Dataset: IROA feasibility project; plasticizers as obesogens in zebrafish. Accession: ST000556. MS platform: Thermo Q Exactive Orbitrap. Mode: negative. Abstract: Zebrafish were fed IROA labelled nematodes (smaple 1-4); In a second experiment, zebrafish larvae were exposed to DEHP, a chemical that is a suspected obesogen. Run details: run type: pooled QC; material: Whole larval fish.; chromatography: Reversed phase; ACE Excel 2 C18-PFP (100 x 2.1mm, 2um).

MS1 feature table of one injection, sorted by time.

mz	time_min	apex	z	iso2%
172.941	16.95	2.1e4	-	-
122.000	16.95	3.2e4	-	-
162.982	16.96	8.0e4	-	-
92.007	16.96	5.7e4	-	-
298.887	16.96	3.0e4	-	-
925.383	16.97	2.8e4	-	-
141.923	16.99	2.7e4	1	-
922.586	16.99	1.9e4	1	-
306.919	17.00	1.2e5	-	-
100.961	17.00	1.1e5	-	-
141.067	17.00	7.2e4	-	-
144.923	17.00	4.6e4	1	-
114.990	17.00	4.3e4	-	-
154.037	17.00	2.2e4	-	-
115.920	17.00	2.5e4	-	-
816.577	17.00	1.6e4	-	-
160.052	17.01	1.1e5	-	-
146.072	17.01	8.3e4	-	-
135.056	17.01	8.2e4	-	-
187.062	17.01	8.0e4	-	-
173.083	17.01	4.1e4	-	-
166.062	17.01	3.4e4	-	-
162.078	17.01	3.1e4	-	-
185.083	17.01	3.0e4	-	-
114.019	17.01	2.0e4	-	-
175.062	17.02	1.4e5	-	-
137.036	17.02	1.1e5	-	-
126.031	17.02	7.4e4	-	-
137.023	17.02	5.2e4	-	-
160.071	17.02	3.2e4	-	-
227.069	17.02	2.5e4	-	-
225.053	17.02	2.2e4	-	-
198.054	17.02	2.1e4	-	-
226.085	17.02	1.9e4	-	-
185.059	17.02	1.3e5	-	-
199.073	17.02	1.2e5	-	-
174.079	17.02	1.1e5	-	-
135.068	17.02	1.1e5	-	-
176.058	17.02	9.5e4	-	-
160.027	17.02	7.7e4	-	-
173.059	17.02	7.7e4	-	-
150.055	17.02	7.5e4	-	-
162.055	17.02	7.4e4	-	-
148.063	17.02	7.2e4	-	-
162.043	17.02	6.9e4	-	-
198.042	17.02	5.7e4	-	-
179.057	17.02	4.9e4	-	-
151.063	17.02	4.9e4	-	-
187.074	17.02	4.5e4	-	-
164.057	17.02	4.0e4	-	-
236.069	17.02	3.6e4	-	-
238.085	17.02	2.9e4	-	-
201.089	17.02	2.8e4	-	-
157.040	17.02	1.4e5	-	-
186.042	17.02	1.3e5	-	-
138.031	17.02	1.2e5	-	-
211.073	17.02	1.2e5	-	-
137.047	17.02	1.1e5	-	-
123.044	17.02	9.7e4	-	-
171.043	17.02	8.6e4	-	-
185.071	17.02	8.4e4	-	-
173.071	17.02	8.3e4	-	-
200.057	17.02	7.7e4	-	-
164.034	17.02	6.4e4	-	-
151.026	17.02	6.3e4	-	-
164.047	17.02	5.7e4	-	-
213.053	17.02	5.2e4	-	-
225.089	17.02	4.7e4	-	-
215.068	17.02	4.2e4	-	-
224.069	17.02	4.1e4	-	-
111.033	17.02	3.9e4	-	-
210.053	17.02	3.2e4	-	-
204.053	17.02	3.0e4	-	-
201.053	17.02	2.9e4	-	-
112.028	17.02	2.7e4	-	-
201.066	17.02	2.4e4	-	-
137.059	17.02	1.9e4	-	-
80.025	17.03	1.3e5	-	-
94.041	17.03	1.3e5	-	-
148.039	17.03	1.2e5	-	-
136.015	17.03	1.1e5	-	-
198.078	17.03	8.5e4	-	-
184.051	17.03	8.4e4	-	-
223.073	17.03	7.6e4	-	-
175.051	17.03	6.2e4	-	-
177.042	17.03	6.1e4	-	-
173.035	17.03	5.8e4	-	-
196.050	17.03	5.7e4	-	-
187.050	17.03	5.6e4	-	-
198.067	17.03	5.4e4	-	-
76.006	17.03	5.2e4	-	-
163.026	17.03	5.2e4	-	-
181.027	17.03	4.9e4	-	-
123.007	17.03	4.8e4	-	-
186.066	17.03	3.7e4	-	-
199.037	17.03	2.7e4	-	-
224.081	17.03	2.7e4	-	-
209.058	17.03	9.9e4	-	-
146.060	17.03	9.4e4	-	-
84.022	17.03	7.5e4	-	-
